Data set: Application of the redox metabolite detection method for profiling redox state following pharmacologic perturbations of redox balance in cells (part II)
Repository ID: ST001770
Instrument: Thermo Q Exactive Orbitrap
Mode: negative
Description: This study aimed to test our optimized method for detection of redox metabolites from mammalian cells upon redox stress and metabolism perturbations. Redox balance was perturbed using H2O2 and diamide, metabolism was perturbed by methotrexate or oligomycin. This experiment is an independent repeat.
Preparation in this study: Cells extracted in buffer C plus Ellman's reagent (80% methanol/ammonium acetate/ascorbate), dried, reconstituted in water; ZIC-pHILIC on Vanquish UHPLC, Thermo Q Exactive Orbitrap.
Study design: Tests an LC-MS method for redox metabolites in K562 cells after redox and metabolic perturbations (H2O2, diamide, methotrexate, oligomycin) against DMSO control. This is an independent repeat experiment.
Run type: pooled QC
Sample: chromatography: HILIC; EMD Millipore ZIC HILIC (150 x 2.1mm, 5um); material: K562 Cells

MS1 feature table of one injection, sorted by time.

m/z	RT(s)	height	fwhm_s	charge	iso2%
194.049	523	2.0e5	11	-	-
129.056	523	1.9e5	32	-	-
556.210	523	1.5e5	12	-	-
179.020	523	1.3e5	15	-	-
574.095	523	1.0e5	13	-	-
429.152	523	8.5e4	11	-	-
484.100	523	7.7e4	6	-	-
364.119	523	7.6e4	11	-	-
113.061	523	7.5e4	15	-	-
355.067	523	6.8e4	6	-	-
245.053	523	6.5e4	9	-	-
262.057	523	5.7e4	6	-	-
549.175	524	1.8e5	10	1	35
440.153	524	6.2e4	13	-	-
409.100	524	5.8e4	9	-	-
166.039	525	5.4e5	15	-	-
288.120	525	4.6e5	12	1	-
226.049	525	3.3e5	12	-	-
305.052	525	3.3e5	13	1	-
351.074	525	1.9e5	26	-	-
168.036	525	1.8e5	13	-	-
588.176	525	1.6e5	15	1	-
448.124	525	1.4e5	16	1	-
249.109	525	1.4e5	12	-	-
241.218	525	1.4e5	31	-	-
78.959	525	1.4e5	11	-	-
125.001	525	1.0e5	9	-	-
445.125	525	9.5e4	13	-	-
170.028	525	9.3e4	17	-	-
682.246	525	8.8e4	11	1	-
561.184	525	8.7e4	9	-	-
375.155	525	8.2e4	6	-	-
374.123	525	7.3e4	11	-	-
395.100	525	7.2e4	30	-	-
230.067	525	7.0e4	11	-	-
230.020	525	6.6e4	6	-	-
446.108	525	6.2e4	9	-	-
300.040	525	5.9e4	9	-	-
664.120	526	7.3e5	14	1	-
554.213	526	4.0e5	12	1	-
428.110	526	1.1e5	9	-	-
559.249	526	8.6e4	11	-	-
423.142	526	8.3e4	10	-	-
391.065	526	5.6e4	15	-	-
328.117	527	6.9e5	12	1	-
89.044	527	6.7e5	13	1	-
188.021	527	4.2e5	17	-	-
211.002	527	3.7e5	13	-	-
122.033	527	2.8e5	34	-	-
316.117	527	2.6e5	12	1	15
152.044	527	2.4e5	15	-	-
131.059	527	2.0e5	11	-	-
297.109	527	1.9e5	12	-	-
690.321	527	1.7e5	7	1	24
152.996	527	1.7e5	13	-	-
190.018	527	1.4e5	13	-	-
302.101	527	1.4e5	4	-	-
430.113	527	1.3e5	13	-	-
644.271	527	1.2e5	6	-	-
185.082	527	1.1e5	17	-	-
386.123	527	1.1e5	12	-	-
331.555	527	1.1e5	14	-	-
816.355	527	1.0e5	9	-	-
346.128	527	9.7e4	13	-	-
241.072	527	9.5e4	9	-	-
229.083	527	9.5e4	13	-	-
155.059	527	9.2e4	13	-	-
341.151	527	9.1e4	11	-	-
321.106	527	7.6e4	11	-	-
74.991	527	6.9e4	21	-	-
447.139	527	6.7e4	13	-	-
418.149	527	6.6e4	13	-	-
95.980	527	6.5e4	9	-	-
324.058	527	6.4e4	6	-	-
249.150	527	5.8e4	24	-	-
304.079	528	5.5e5	11	1	-
383.101	528	4.7e5	14	-	-
436.160	528	4.1e5	12	-	-
261.132	528	1.6e5	9	-	-
411.166	528	1.4e5	12	-	-
649.307	528	1.0e5	9	-	-
283.114	529	5.7e5	11	1	-
295.885	529	3.8e5	33	-	-
297.883	529	3.1e5	14	-	-
328.079	529	2.8e5	12	1	-
224.057	529	2.0e5	9	-	-
387.079	529	2.0e5	12	1	-
140.983	529	2.0e5	19	-	-
304.068	529	1.7e5	5	-	-
346.090	529	1.5e5	14	-	-
90.971	529	1.4e5	28	-	-
387.062	529	1.1e5	10	-	-
236.005	529	9.1e4	9	-	-
144.111	529	8.7e4	11	-	-
192.989	529	8.7e4	9	-	-
98.025	529	8.3e4	11	-	-
299.880	529	8.3e4	11	-	-
86.025	529	8.3e4	9	-	-
185.118	529	8.1e4	15	-	-
319.092	529	7.5e4	13	-	-
181.992	529	7.5e4	17	-	-
253.218	529	7.4e4	9	-	-
133.087	529	6.9e4	9	-	-
322.079	530	6.9e4	6	-	-
112.052	531	1.0e6	19	-	-
352.094	531	6.5e5	11	-	-
397.089	531	4.5e5	9	-	-
163.074	531	2.6e5	24	-	-
254.016	531	2.1e5	14	-	-
382.105	531	1.5e5	14	-	-
159.067	531	1.2e5	28	-	-
177.041	531	1.2e5	17	-	-
118.005	531	1.1e5	15	-	-
224.066	531	1.0e5	16	-	-
322.090	531	9.3e4	9	-	-
384.105	531	9.0e4	9	1	-
314.001	531	8.7e4	6	-	-
158.127	531	8.6e4	15	-	-
339.058	531	8.0e4	9	-	-
283.103	531	7.1e4	15	-	-
437.164	531	6.3e4	13	-	-
369.050	531	5.6e4	6	-	-
168.013	533	9.3e5	13	-	-
357.068	533	7.4e5	10	1	-
365.053	533	2.8e5	18	1	-
139.990	533	2.4e5	11	-	-
307.115	533	1.9e5	13	-	-
339.075	533	1.8e5	8	-	-
100.986	533	1.7e5	21	-	-
211.083	533	1.6e5	15	-	-
212.003	533	1.5e5	15	-	-
171.066	533	1.5e5	21	-	-
212.065	533	1.4e5	17	-	-
375.079	533	1.3e5	11	-	-
293.036	533	1.3e5	11	-	-
152.989	533	1.2e5	30	-	-
132.055	533	1.2e5	11	-	-
258.062	533	1.1e5	11	-	-
337.042	533	1.1e5	19	-	-
92.048	533	1.0e5	9	-	-
291.072	533	9.3e4	9	-	-
369.085	533	9.1e4	9	-	-
94.993	533	8.3e4	15	-	-
138.015	533	8.0e4	9	-	-
221.082	533	7.3e4	15	-	-
228.081	533	7.2e4	4	-	-
282.252	533	6.8e4	30	-	-
247.046	533	6.6e4	9	-	-
382.080	533	6.2e4	6	-	-
540.217	533	6.0e4	11	-	-
140.984	535	6.1e5	13	1	-
255.992	535	5.0e5	14	-	-
207.034	535	2.6e5	43	-	-
130.087	535	2.2e5	32	-	-
95.935	535	2.1e5	15	-	-
185.112	535	1.8e5	34	-	-
194.046	535	1.5e5	13	-	-
235.122	535	1.5e5	9	-	-
332.012	535	1.4e5	16	-	-
217.038	535	1.4e5	9	-	-
135.045	535	1.2e5	26	-	-
430.009	535	1.2e5	13	1	-
135.945	535	1.1e5	21	-	-
162.013	535	1.1e5	13	-	-
185.155	535	1.1e5	13	-	-
239.060	535	1.1e5	6	-	-
125.018	535	1.0e5	11	-	-
436.056	535	1.0e5	10	-	-
304.955	535	9.1e4	9	-	-
144.030	535	8.8e4	13	-	-
169.099	535	8.8e4	28	-	-
247.059	535	8.7e4	13	-	-
370.100	535	8.6e4	17	-	-
223.997	535	8.2e4	6	-	-
159.030	535	8.2e4	19	-	-
239.140	535	8.0e4	6	-	-
261.150	535	7.8e4	8	-	-
223.077	535	6.2e4	13	-	-
265.148	535	6.1e4	6	-	-
361.060	535	6.0e4	6	-	-
302.959	537	5.5e5	6	-	-
280.977	537	4.3e5	8	-	-
317.025	537	9.2e4	9	-	-
95.014	538	5.3e5	24	-	-
394.081	538	5.3e5	13	-	-
166.054	538	4.6e5	36	-	-
149.046	538	3.9e5	24	-	-
265.057	538	2.7e5	12	-	-
421.227	538	2.6e5	10	1	-
154.015	538	2.0e5	26	-	-
151.985	538	1.8e5	13	-	-
275.054	538	1.8e5	9	-	-
334.126	538	1.8e5	21	-	-
494.047	538	1.7e5	10	1	-
149.034	538	1.4e5	17	-	-
321.095	538	1.3e5	6	-	-
247.004	538	1.3e5	9	-	-
291.993	538	1.1e5	6	-	-
350.023	538	1.1e5	10	-	-
312.172	538	1.0e5	6	-	-
243.028	538	1.0e5	9	-	-
406.044	538	9.2e4	11	-	-
448.020	538	9.0e4	13	-	-
302.038	538	8.8e4	8	-	-
685.138	538	8.5e4	13	-	-
425.147	538	8.2e4	9	-	-
284.268	538	7.7e4	6	-	-
353.994	538	7.1e4	11	-	-
157.051	538	7.0e4	21	-	-
288.022	538	6.1e4	6	-	-
538.083	538	5.8e4	13	-	-
235.046	538	5.7e4	13	-	-
245.013	538	5.7e4	11	-	-
353.073	539	3.6e5	14	1	-
270.011	539	2.5e5	13	-	-
239.078	539	5.9e4	6	-	-
131.035	540	6.8e5	34	-	-
359.120	540	5.8e5	11	1	-
125.025	540	2.6e5	30	-	-
170.997	540	1.4e5	13	-	-
547.169	540	1.2e5	10	1	-
559.134	540	1.2e5	11	1	-
191.029	540	1.1e5	13	-	-
278.982	540	1.1e5	11	-	-
329.997	540	1.1e5	10	-	-
287.011	540	1.1e5	4	-	-
293.052	540	9.6e4	16	-	-
487.049	540	9.1e4	6	-	-
431.105	540	7.8e4	13	-	-
516.028	540	7.5e4	9	-	-
408.060	540	6.5e4	9	-	-
350.976	540	6.2e4	15	-	-
239.036	540	5.9e4	11	-	-
250.046	540	5.6e4	7	-	-
353.055	541	9.1e5	14	1	-
335.063	541	1.7e5	12	1	-
522.105	541	7.8e4	9	-	-
401.058	542	9.5e5	14	1	5
397.080	542	6.6e5	12	1	-
309.916	542	6.3e5	9	-	-
181.029	542	5.9e5	13	-	-
114.056	542	3.9e5	32	-	-
229.977	542	3.6e5	11	-	-
384.051	542	3.3e5	16	-	-
182.010	542	2.8e5	15	-	-
793.177	542	2.8e5	9	-	-
220.179	542	2.7e5	36	-	-
114.028	542	2.6e5	28	-	-
171.103	542	2.5e5	36	-	-
78.959	542	2.0e5	11	-	-
130.999	542	2.0e5	17	-	-
435.079	542	2.0e5	14	1	-
360.071	542	1.9e5	10	-	-
102.028	542	1.8e5	24	-	-
396.085	542	1.8e5	13	-	-
245.031	542	1.6e5	11	-	-
141.017	542	1.6e5	15	-	-
383.986	542	1.5e5	11	-	-
153.017	542	1.4e5	13	-	-
297.048	542	1.4e5	34	-	-
203.020	542	1.4e5	9	-	-
391.033	542	1.3e5	12	-	-
419.069	542	1.3e5	13	1	-
169.015	542	1.2e5	9	-	-
300.121	542	1.2e5	10	-	-
223.029	542	1.1e5	6	-	-
205.160	542	1.0e5	13	-	-
277.944	542	9.7e4	5	-	-
95.980	542	9.6e4	11	-	-
399.043	542	9.5e4	13	-	-
297.153	542	9.3e4	13	-	-
250.145	542	8.8e4	32	-	-
116.072	542	8.8e4	13	-	-
282.065	542	8.2e4	10	-	-
403.094	542	8.2e4	6	-	-
277.033	542	8.1e4	14	-	-
426.938	542	8.1e4	13	-	-
409.044	542	7.6e4	13	-	-
158.127	542	7.6e4	9	-	-
311.911	542	7.3e4	11	-	-
684.089	542	7.0e4	11	1	-
225.150	542	5.6e4	11	-	-
381.032	543	5.7e5	13	1	-
378.074	543	3.9e5	24	-	-
342.060	543	2.5e5	11	-	-
398.059	543	1.4e5	11	-	-
678.140	543	7.5e4	11	1	-
288.076	544	5.9e5	7	-	-
842.172	544	4.0e5	11	-	-
347.026	544	3.4e5	21	1	-
227.104	544	3.3e5	11	-	-
523.099	544	2.3e5	9	1	-
287.017	544	1.9e5	6	-	-
231.099	544	1.9e5	14	-	-
663.152	544	1.8e5	10	1	-
698.083	544	1.7e5	10	1	-
129.092	544	1.7e5	32	-	-
239.065	544	1.6e5	5	-	-
357.047	544	1.5e5	10	-	-
210.034	544	1.5e5	17	-	-
313.062	544	1.5e5	12	-	-
88.988	544	1.4e5	28	-	-
162.041	544	1.3e5	32	-	-
143.072	544	1.2e5	11	-	-
314.113	544	1.2e5	6	-	-
576.032	544	1.1e5	11	1	15
254.078	544	1.0e5	11	-	-
137.987	544	9.7e4	13	-	-
364.053	544	8.9e4	6	-	-
336.095	544	8.8e4	7	-	-
493.125	544	8.7e4	11	1	-
562.037	544	7.5e4	9	-	-
281.015	544	5.8e4	6	-	-
356.150	544	5.7e4	6	-	-
409.099	544	5.6e4	4	-	-
623.727	544	5.6e4	11	-	-
234.158	544	5.6e4	6	-	-
499.061	545	1.2e5	6	-	-
380.048	545	1.1e5	23	-	-
402.166	545	8.6e4	11	-	-
497.046	545	6.1e4	4	-	-
313.113	546	5.7e5	7	-	-
275.089	546	4.2e5	5	-	-
336.106	546	2.9e5	8	-	-
771.128	546	2.8e5	9	-	-
73.570	546	2.6e5	11	-	-
854.135	546	2.5e5	9	-	-
994.188	546	2.5e5	11	-	-
639.115	546	2.1e5	4	1	-
73.568	546	2.0e5	9	-	-
282.029	546	2.0e5	5	-	-
123.902	546	2.0e5	32	-	-
157.087	546	2.0e5	32	-	-
276.064	546	1.9e5	6	-	-
831.157	546	1.7e5	9	-	-
241.012	546	1.7e5	9	-	-
662.606	546	1.6e5	8	-	-
256.237	546	1.6e5	8	-	-
558.066	546	1.2e5	8	-	-
314.019	546	1.1e5	6	-	-
331.046	546	9.8e4	9	-	-
316.017	546	9.3e4	5	-	-
229.959	546	7.0e4	15	-	-
385.147	546	7.0e4	4	-	-
408.013	546	6.6e4	6	-	-
227.993	546	6.5e4	11	-	-
475.148	546	6.4e4	6	-	-
377.074	546	6.3e4	6	-	-
513.109	546	6.3e4	9	-	-
221.082	546	6.2e4	6	-	-
363.075	547	2.3e5	5	-	-
395.065	547	1.8e5	9	1	-
362.078	547	8.8e4	6	-	-
167.044	548	8.3e5	11	-	-
146.059	548	6.1e5	11	-	-
218.067	548	5.6e5	9	-	-
292.059	548	4.9e5	6	-	-
382.064	548	4.7e5	9	1	-
808.175	548	4.2e5	6	-	-
257.078	548	3.9e5	6	-	-
337.042	548	2.7e5	6	-	-
339.058	548	2.3e5	5	-	-
298.024	548	1.6e5	6	-	-
304.071	548	1.3e5	6	-	-
264.161	548	1.3e5	23	-	-
341.073	548	1.2e5	10	-	-
264.999	548	1.0e5	4	-	-
323.063	548	9.7e4	9	-	-
357.028	548	8.3e4	4	-	-
253.217	548	7.8e4	6	-	-
236.005	548	6.7e4	4	-	-
239.140	548	6.2e4	9	-	-
249.171	548	6.0e4	6	-	-
393.067	548	5.7e4	6	-	-
478.069	550	1.8e5	10	1	-
506.097	550	1.6e5	9	1	-
145.057	550	7.6e5	13	-	-
375.038	550	6.2e5	12	1	-
341.052	550	5.9e5	9	-	-
457.091	550	5.3e5	26	-	-
343.077	550	3.5e5	9	-	-
366.040	550	3.1e5	11	-	-
125.036	550	2.3e5	9	-	-
283.265	550	2.2e5	10	-	-
235.171	550	1.6e5	10	-	-
259.057	550	1.5e5	6	-	-
335.096	550	1.4e5	9	-	-
399.096	550	1.3e5	6	-	-
390.049	550	1.1e5	9	-	-
269.249	550	1.1e5	6	-	-
581.102	550	9.1e4	19	-	-
370.060	550	8.7e4	6	-	-
102.020	553	9.1e5	24	-	-
483.066	553	5.0e5	10	-	-
432.050	553	2.5e5	10	-	-
390.998	553	1.8e5	6	-	-
320.066	553	1.4e5	6	-	-
296.887	553	1.4e5	6	-	-
79.957	555	6.6e5	11	-	-
125.007	555	5.3e5	11	-	-
